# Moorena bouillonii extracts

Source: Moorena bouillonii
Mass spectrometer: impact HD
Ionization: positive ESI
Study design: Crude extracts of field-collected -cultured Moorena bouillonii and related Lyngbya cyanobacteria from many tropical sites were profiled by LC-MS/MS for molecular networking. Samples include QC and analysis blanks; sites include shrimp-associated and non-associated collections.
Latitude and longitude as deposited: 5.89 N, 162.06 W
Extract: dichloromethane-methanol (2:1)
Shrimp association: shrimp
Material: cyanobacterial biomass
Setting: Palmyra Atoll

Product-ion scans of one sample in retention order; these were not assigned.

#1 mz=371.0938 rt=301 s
mz = [284.9972,266.9854,299.0503,268.9662,285.9975,73.0133,286.9956,91.0267,167.0334,267.9866,283.0197,281.0388,269.9640,303.0089,301.0502,149.0219,355.0603,300.0507,169.0128,250.9538,282.0362,304.0041]
rel_int = [100,44,34,30,25,19,17,12,12,12,12,12,11,10,9,8,7,7,6,6,5,4]

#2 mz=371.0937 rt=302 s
mz = [284.9977,266.9859,299.0501,73.0136,268.9665,286.0000,281.0394,267.9863,286.9951,283.0197,300.0497,303.0082,167.0343,149.0219,269.9660,355.0628,91.0267,301.0471,225.0262,169.0133,250.9528,270.9628]
rel_int = [100,52,43,29,27,25,16,15,15,15,12,11,11,11,9,9,7,6,6,5,4,4]

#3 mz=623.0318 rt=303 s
mz = [623.0318,540.0036,477.9853,558.0148,393.9640,475.9898,455.9822,413.9715,415.9662,541.0070,331.9435,351.9519,457.9781,289.9307,353.9471]
rel_int = [100,73,28,22,16,15,12,10,10,8,7,5,5,4,4]

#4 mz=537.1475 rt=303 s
mz = [355.0616,284.9974,299.0499,223.0473,225.0265,356.0620,266.9861,357.0576,285.9983,371.0933,73.0133,300.0513,281.0378,224.0480,286.9958,301.0470,535.2704,207.0139,303.0086,226.0277,267.9856,359.0198]
rel_int = [100,71,53,53,40,27,22,19,18,15,14,14,13,11,10,10,9,9,9,8,7,7]

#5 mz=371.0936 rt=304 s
mz = [284.9976,266.9859,299.0504,268.9659,285.9976,73.0132,286.9968,281.0383,167.0345,283.0189,267.9865,300.0515,303.0094,91.0277,149.0222,355.0602,269.9660,301.0504,169.0148,225.0269,270.9623,250.9535]
rel_int = [100,42,39,26,22,20,16,16,12,11,11,11,10,10,9,9,8,6,5,4,4,4]

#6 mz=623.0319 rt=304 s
mz = [623.0310,540.0042,477.9853,558.0152,393.9633,475.9894,455.9824,415.9670,413.9713,541.0068,331.9441,351.9524,289.9317,353.9476,457.9792,373.9564,269.9224]
rel_int = [100,84,30,27,19,17,15,12,11,10,9,7,5,5,5,4,4]

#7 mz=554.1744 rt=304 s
mz = [355.0615,223.0470,299.0501,225.0267,284.9982,356.0617,357.0585,224.0484,300.0508,281.0385,371.0940,266.9861,285.9978,301.0475,226.0271,207.0147,73.0135,286.9956,359.0210,282.0395,303.0103,297.0700]
rel_int = [100,87,79,52,50,35,21,20,18,17,17,14,12,10,9,9,8,7,6,6,6,6]

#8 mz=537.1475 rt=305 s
mz = [355.0612,284.9976,223.0474,299.0505,225.0270,356.0620,266.9855,357.0587,285.9978,73.0136,300.0512,281.0385,371.0930,224.0482,286.9960,207.0136,535.2694,303.0089,226.0271,301.0482,359.0197,167.0354]
rel_int = [100,67,55,54,43,33,20,19,18,14,13,13,12,11,9,9,8,7,7,7,6,5]

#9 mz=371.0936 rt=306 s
mz = [284.9974,266.9856,299.0499,268.9659,73.0133,285.9984,286.9955,281.0386,283.0185,303.0078,167.0343,267.9852,300.0503,149.0215,355.0604,301.0482,91.0266,269.9664,265.0055,225.0273,270.9618,282.0408]
rel_int = [100,42,40,28,25,24,14,13,13,10,10,10,10,9,8,7,7,7,5,5,4,4]

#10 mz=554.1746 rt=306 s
mz = [355.0613,223.0473,299.0502,225.0271,284.9972,356.0626,300.0513,357.0598,281.0385,224.0482,266.9856,371.0927,285.9980,226.0276,301.0485,207.0148,73.0134,359.0192,282.0400,303.0090,227.0226,286.9959]
rel_int = [100,78,72,51,49,34,19,19,18,16,14,13,12,12,11,10,8,7,6,6,5,5]

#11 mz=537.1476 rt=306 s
mz = [355.0608,284.9973,299.0501,223.0473,225.0273,356.0624,266.9849,357.0599,285.9976,281.0390,371.0936,73.0135,300.0510,535.2670,286.9960,224.0487,207.0147,303.0095,301.0482,226.0272,373.0839,167.0347]
rel_int = [100,70,56,52,46,36,23,17,17,16,16,14,13,12,11,10,9,9,8,8,7,6]

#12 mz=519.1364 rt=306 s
mz = [299.0502,167.0340,281.0377,344.9670,300.0519,149.0222,301.0489,225.0267,282.0396,147.0424,326.9588,283.0300,345.9662,150.0229,239.0788,415.0298,346.9648,359.0213,341.0081,517.3878,169.0350,416.0321]
rel_int = [100,41,31,29,23,21,16,12,9,9,9,7,7,7,6,5,5,4,4,4,3,3]

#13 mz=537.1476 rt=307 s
mz = [355.0616,284.9974,299.0500,223.0475,225.0280,356.0627,535.2698,266.9849,357.0600,371.0924,285.9973,281.0393,73.0134,286.9954,226.0272,300.0528,224.0479,301.0477,303.0108,267.9888,207.0128,359.0197]
rel_int = [100,77,68,58,54,35,26,23,22,18,18,16,15,14,12,11,11,11,10,8,8,7]

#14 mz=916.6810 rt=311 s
mz = [916.6813,510.3900,579.2595,639.2856,104.0793,885.5568,640.2862,184.0526,511.3932,607.2554,580.2646,552.2763,608.2599,565.2408,886.5611,898.6702,625.2162,551.2625,887.5676,643.2314,799.5570,800.5434]
rel_int = [100,67,54,50,35,32,30,30,25,24,24,20,16,15,15,13,12,10,10,10,7,7]

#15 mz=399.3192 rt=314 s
mz = [399.3181,381.3091,111.0894,69.0363,157.0794,159.0920,175.0906,362.2434,363.2923,149.1074,121.0748,81.0370,105.0415,339.2535,191.0882,211.1308,271.1957,173.0750,123.0544,169.0763,272.1917,125.0351]
rel_int = [100,19,13,12,10,10,9,9,9,9,8,8,8,8,7,7,6,6,6,6,6,6]

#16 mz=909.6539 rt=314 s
mz = [909.6532,381.2888,196.8442,851.5506,104.0764]
rel_int = [100,3,1,1,1]

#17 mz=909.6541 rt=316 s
mz = [909.6530,851.5434,852.5707,907.5486]
rel_int = [100,3,2,1]

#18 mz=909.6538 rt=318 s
mz = [909.6495,853.4835,907.6114,107.0589,381.2938,223.1902,411.1536]
rel_int = [100,4,3,3,3,3,3]

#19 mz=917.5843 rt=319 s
mz = [917.5820,639.2825,579.2590,510.3908,885.5550,104.0783,580.2629,640.2826,886.5591,607.2573,565.2491,184.0540,625.2239,552.2777,551.2667,511.3962,608.2571,626.2271,858.5669,606.2564,521.2628,799.5598]
rel_int = [100,70,42,38,36,35,31,31,28,23,21,17,17,16,11,10,10,8,8,7,7,6]

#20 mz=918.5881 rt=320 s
mz = [639.2800,916.6840,918.5866,104.0789,885.5576,579.2593,510.3905,640.2875,886.5530,580.2632,607.2562,625.2206,184.0532,565.2458,552.2717,643.2333,511.3892,551.2682,608.2568,553.2681,626.2198,572.3564]
rel_int = [100,92,79,63,57,49,44,41,31,27,26,24,23,21,18,17,15,15,13,12,10,10]

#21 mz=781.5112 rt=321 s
mz = [781.5110,779.4933,497.3044,313.2618,778.4810,778.5916,239.2217]
rel_int = [100,44,17,10,7,4,4]

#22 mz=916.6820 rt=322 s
mz = [639.2834,916.6833,579.2604,104.0780,607.2562,510.3889,885.5602,640.2877,886.5623,580.2626,565.2471,184.0533,511.3946,552.2665,625.2249,887.5652,551.2589,799.5552,608.2575,606.2511,800.5644,898.6810]
rel_int = [100,90,56,54,54,50,48,37,33,25,23,20,19,19,15,12,11,10,10,10,10,8]

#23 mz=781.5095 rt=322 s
mz = [781.5098,779.4965,497.3028,511.2907,313.2558,778.4990,325.2281]
rel_int = [100,40,20,14,7,7,5]

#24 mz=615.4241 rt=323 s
mz = [615.4217,291.1804,347.2092,292.1846,255.2194,540.0005,97.0375,349.2317,475.9797,612.3760,348.2130]
rel_int = [100,21,19,9,4,4,3,3,3,3,3]

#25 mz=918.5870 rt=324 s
mz = [639.2833,918.5900,916.6862,579.2623,640.2866,607.2554,510.3904,885.5581,580.2673,104.0786,886.5610,625.2210,643.2314,184.0521,565.2446,552.2680,511.3966,799.5571,887.5743,553.2751,641.2794,858.5714]
rel_int = [100,70,61,51,49,43,42,38,36,30,28,25,25,23,19,19,14,13,12,12,11,10]

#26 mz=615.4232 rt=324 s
mz = [615.4232,291.1817,347.2098,348.2114,292.1838,293.1927,235.1152,540.0114,109.0738,613.3801,135.0906,133.0623]
rel_int = [100,27,15,7,5,3,3,3,3,3,3,2]

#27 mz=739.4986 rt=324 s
mz = [739.4995,469.2711,313.2652,309.2310,325.2289,737.4749,247.1597,326.2374,381.2895,737.4108,736.4485]
rel_int = [100,22,8,7,6,4,4,4,4,4,4]

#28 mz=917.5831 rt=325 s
mz = [917.5815,639.2821,510.3881,885.5587,579.2604,104.0784,640.2869,607.2573,552.2693,184.0538,580.2644,886.5639,565.2429,608.2618,887.5645,511.3892,643.2360,799.5602,606.2489,521.2513,625.2174,551.2631]
rel_int = [100,94,55,49,44,43,34,34,31,30,24,21,20,19,19,18,15,14,14,13,13,12]

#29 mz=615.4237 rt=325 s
mz = [615.4241,291.1811,347.2128,292.1887,348.2097,85.0702,540.0063,283.2499,477.9884,613.5207,500.3272,309.2343,236.1587]
rel_int = [100,22,14,4,3,3,3,3,2,2,2,2,2]

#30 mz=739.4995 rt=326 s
mz = [739.4973,469.2763,737.4770,511.2867,309.2318,313.2600,470.2814,293.1928,737.5629,125.0381,736.5137]
rel_int = [100,14,10,6,4,4,4,3,3,3,2]

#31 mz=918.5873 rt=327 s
mz = [639.2800,579.2585,916.6811,918.5878,885.5597,104.0776,607.2533,640.2841,510.3878,886.5569,580.2603,625.2198,552.2690,608.2628,503.2410,184.0544,565.2432,511.3945,643.2379,799.5515,572.3429,551.2645]
rel_int = [100,87,74,74,60,51,50,47,46,40,36,25,24,20,20,19,19,15,15,12,12,11]

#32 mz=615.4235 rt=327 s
mz = [615.4222,347.2092,291.1827,348.2164,292.1869,540.0110,349.2291,613.4000,179.0847,235.0739,283.2519,613.4458,247.1192]
rel_int = [100,19,17,5,5,4,3,3,3,3,3,3,2]

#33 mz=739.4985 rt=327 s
mz = [739.4995,737.4815,469.2751,309.2303,511.2784,313.2614,470.2776,211.1889,179.0819,737.2541]
rel_int = [100,21,17,5,5,4,4,3,2,2]

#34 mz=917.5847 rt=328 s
mz = [917.5811,639.2807,579.2612,104.0790,510.3886,885.5561,607.2540,886.5682,580.2649,640.2892,552.2687,625.2210,551.2667,565.2417,608.2668,799.5523,581.2658,641.2883,511.3962,643.2336,887.5563,184.0560]
rel_int = [100,94,38,37,35,34,34,31,25,24,21,17,16,14,12,11,10,10,10,9,9,9]

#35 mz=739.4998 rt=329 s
mz = [739.5001,737.4869,469.2723,511.2843,313.2669,470.2720,512.2910,291.1847,309.2375,147.0937]
rel_int = [100,26,21,10,4,2,2,2,2,2]

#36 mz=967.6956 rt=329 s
mz = [967.6968,854.4940]
rel_int = [100,2]

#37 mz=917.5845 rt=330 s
mz = [917.5830,639.2822,885.5576,579.2582,640.2855,510.3908,607.2561,886.5580,104.0787,565.2466,552.2705,184.0543,625.2197,580.2620,643.2336,551.2618,608.2628,799.5551,511.3930,858.5669,553.2684,581.2694]
rel_int = [100,86,47,46,43,34,28,22,22,21,20,18,15,14,12,10,9,9,8,8,7,7]

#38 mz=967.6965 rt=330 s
mz = [967.6978,198.8460]
rel_int = [100,2]

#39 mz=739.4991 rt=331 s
mz = [739.4993,737.4815,469.2730,511.2784,470.2771,313.2603,737.5632,127.0146,737.4140,285.2289,509.2699,453.3183,512.2778,249.1713]
rel_int = [100,69,15,6,4,4,3,3,3,3,3,2,2,2]

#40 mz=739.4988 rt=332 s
mz = [739.4993,737.4827,469.2725,470.2768,511.2923,291.1797,285.2331,309.2318,512.2833,267.1807,145.0249,509.2617,313.2686,292.1854,325.2289]
rel_int = [100,83,25,6,6,3,3,2,2,2,2,2,2,2,2]

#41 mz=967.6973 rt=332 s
mz = [967.6908,851.4526]
rel_int = [100,3]

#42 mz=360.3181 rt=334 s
mz = [105.0414,360.3192,122.0692,106.0451,256.2501,95.0542,85.0689,123.0747,81.0370]
rel_int = [100,30,17,13,8,4,4,3,2]

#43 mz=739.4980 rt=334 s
mz = [739.4986,737.4833,469.2731,470.2791,511.2887,247.1536,509.2745,510.2769,211.1911,291.1831,313.2586,285.2326,512.2939,737.3915,205.1340,471.2809,576.4278,311.1358,127.0161,91.0067,233.1764]
rel_int = [100,93,31,9,6,3,3,3,3,3,3,2,2,2,1,1,1,1,1,1,1]

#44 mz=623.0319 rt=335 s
mz = [623.0319,540.0044,477.9855,558.0150,393.9634,475.9908,455.9826,415.9667,413.9706,331.9447,541.0070,351.9511,457.9792,289.9317,269.9237,290.9154,373.9568,353.9481,395.9599,291.9277,287.9348]
rel_int = [100,90,35,29,21,19,17,14,13,11,10,7,6,6,4,4,4,4,4,4,3]

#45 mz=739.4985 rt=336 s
mz = [737.4828,739.4980,469.2738,470.2733,511.2848,313.2618,509.2660,291.1806,285.2255,211.1883,510.2744,471.2837,205.1409,309.2301,127.0128,512.2803,447.2879]
rel_int = [100,99,31,8,4,4,4,2,2,2,2,1,1,1,1,1,1]

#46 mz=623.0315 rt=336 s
mz = [623.0312,540.0040,477.9855,558.0157,475.9895,393.9641,455.9833,415.9669,413.9712,331.9439,541.0071,351.9512,289.9305,457.9795,333.9416,329.9464,125.9662,478.9833,559.0170]
rel_int = [100,84,31,27,19,18,16,12,11,10,9,6,6,5,4,4,4,4,4]

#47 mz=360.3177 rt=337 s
mz = [105.0413,360.3172,122.0713,106.0447,256.2512,79.0216,103.0265,85.0700,123.0731]
rel_int = [100,26,15,9,6,3,2,2,2]

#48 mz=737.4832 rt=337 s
mz = [737.4827,469.2732,470.2787,509.2698,285.2301,286.2342,511.2780,313.2619,291.1784,247.1553,211.1891,471.2831,309.2333,121.0753,735.5372,510.2758,575.4331,447.2918,735.4519,91.0089,519.4345,205.1432]
rel_int = [100,23,6,6,6,2,2,2,2,1,1,1,1,1,1,1,1,1,1,1,1,1]

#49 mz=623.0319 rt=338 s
mz = [623.0317,540.0040,477.9856,558.0153,393.9648,455.9831,475.9901,415.9667,413.9713,331.9434,541.0074,351.9510,457.9795,289.9304,290.9160,478.9819,329.9484,353.9469,395.9588,269.9240,373.9576]
rel_int = [100,86,33,27,19,18,17,12,11,11,10,7,6,6,5,4,4,4,4,4,4]

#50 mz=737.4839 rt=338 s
mz = [737.4831,469.2732,470.2747,285.2307,509.2698,511.2847,309.2308,211.1883,291.1836,286.2314,99.0152,223.1889,471.2820,243.0706,510.2739,447.2904,145.0242,576.4215,734.4806,735.4622,575.4196,91.0096]
rel_int = [100,22,7,6,5,3,2,2,2,1,1,1,1,1,1,1,1,1,1,1,1,1]

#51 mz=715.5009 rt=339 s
mz = [285.2306,535.4352,223.1898,325.2271,286.2336,536.4368,326.2287,251.1856,141.1033,224.1933,205.1772,183.1189,269.1993,127.0851,287.2401,229.2032,109.0739,233.1728,211.1877,123.0900,135.0932,137.1071]
rel_int = [100,29,27,23,16,10,7,7,5,4,4,3,3,3,2,2,2,2,2,2,1,1]

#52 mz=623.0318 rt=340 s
mz = [623.0318,540.0043,477.9863,558.0149,393.9634,475.9901,455.9828,413.9709,415.9673,331.9438,541.0076,351.9524,289.9323,457.9789,478.9821,290.9159,355.0611,373.9571,333.9399,269.9235,353.9475]
rel_int = [100,86,31,27,19,18,17,13,11,9,9,7,6,6,4,4,4,4,4,4,4]

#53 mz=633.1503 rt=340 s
mz = [633.1508,357.0602,223.0476,356.0624,355.0610,301.0473,284.9977,225.0422,299.0517,300.0502,373.0913,358.0610,361.0188,224.0486,286.9948,285.9986,227.0256,431.0780,283.0354,371.0924,372.0951,281.0396]
rel_int = [100,16,7,7,6,5,5,4,4,4,4,4,4,4,4,3,2,2,2,2,2,2]

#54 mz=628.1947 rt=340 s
mz = [355.0614,223.0470,299.0509,284.9974,356.0618,359.0201,225.0277,357.0586,371.0931,281.0387,300.0518,285.9981,266.9862,224.0478,429.0828,372.0935,360.0214,73.0135,341.0103,373.0788,149.0217,301.0480]
rel_int = [100,48,47,38,36,26,21,19,18,12,12,11,10,9,8,7,7,7,6,6,6,6]

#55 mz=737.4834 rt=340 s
mz = [737.4841,469.2733,470.2778,509.2700,285.2310,291.1833,510.2708,511.2854,211.1901,309.2316,447.2919,313.2603,243.0675,325.2254,471.2775,223.1843,575.4414,735.4947]
rel_int = [100,17,4,3,3,2,1,1,1,1,1,1,1,1,1,1,1,1]

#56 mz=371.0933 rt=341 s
mz = [284.9975,266.9863,299.0507,268.9643,285.9990,286.9945,281.0379,73.0129,283.0210,368.4164,355.0598,303.0117,300.0499,149.0212,267.9864,91.0260,269.9645,225.0289,169.0187,301.0448,265.0048,167.0344]
rel_int = [100,34,31,20,20,13,13,13,11,10,8,8,8,7,7,6,6,6,6,5,4,4]

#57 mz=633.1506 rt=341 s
mz = [633.1498,357.0592,355.0617,356.0619,223.0473,301.0483,299.0512,225.0409,286.9949,358.0600,284.9970,300.0517,224.0485,361.0181,373.0907,285.9980,227.0251,372.0934,359.0181,73.0132,226.0287,281.0389]
rel_int = [100,15,8,7,7,6,5,5,4,4,4,4,3,3,3,2,2,2,2,2,2,1]

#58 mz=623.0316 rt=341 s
mz = [623.0314,540.0037,477.9849,558.0150,475.9893,455.9821,393.9640,413.9704,415.9670,355.0612,331.9435,541.0058,351.9519,457.9797,289.9317,478.9845,284.9969,223.0476,269.9250,290.9160]
rel_int = [100,80,31,26,17,16,15,10,10,10,9,9,6,4,4,4,4,4,4,4]

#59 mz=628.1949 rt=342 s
mz = [355.0618,223.0472,299.0508,284.9976,356.0617,359.0197,225.0272,357.0597,371.0938,281.0386,300.0509,266.9859,429.0829,224.0484,285.9973,341.0086,73.0135,297.0709,360.0214,372.0936,167.0338,149.0216]
rel_int = [100,53,44,36,35,23,22,20,20,12,11,11,9,9,9,8,7,7,7,7,7,6]

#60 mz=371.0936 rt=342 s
mz = [284.9970,266.9868,299.0493,268.9667,73.0133,286.0002,281.0370,167.0344,286.9933,303.0076,283.0171,267.9870,149.0215,300.0508,91.0266,355.0614,301.0472,269.9637,225.0280,270.9612,304.0080,265.0077]
rel_int = [100,53,47,29,26,19,15,13,12,12,12,9,9,8,8,8,8,7,6,5,5,5]

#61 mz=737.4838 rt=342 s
mz = [737.4827,469.2724,470.2751,509.2694,291.1821,285.2301,511.2841,292.1829,243.0714,286.2338,211.1874,510.2735,185.0218,223.1869,159.0918]
rel_int = [100,19,4,4,2,2,1,1,1,1,1,1,1,1,1]

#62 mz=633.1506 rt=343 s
mz = [633.1498,357.0590,355.0621,223.0470,356.0620,301.0478,299.0511,225.0420,286.9953,358.0602,284.9983,361.0174,300.0516,224.0483,373.0903,285.9975,359.0205,360.0200,227.0242,73.0136,266.9848,431.0797]
rel_int = [100,12,7,7,6,5,5,4,4,4,4,4,3,3,3,3,2,2,2,2,2,2]

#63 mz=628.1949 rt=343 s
mz = [355.0614,223.0472,299.0504,284.9979,356.0618,225.0274,359.0202,371.0934,357.0600,281.0386,266.9861,300.0516,224.0480,429.0835,285.9986,341.0095,360.0208,167.0336,297.0707,73.0134,372.0941,149.0221]
rel_int = [100,49,44,37,34,24,23,20,19,14,12,12,9,9,9,7,7,7,7,7,7,7]
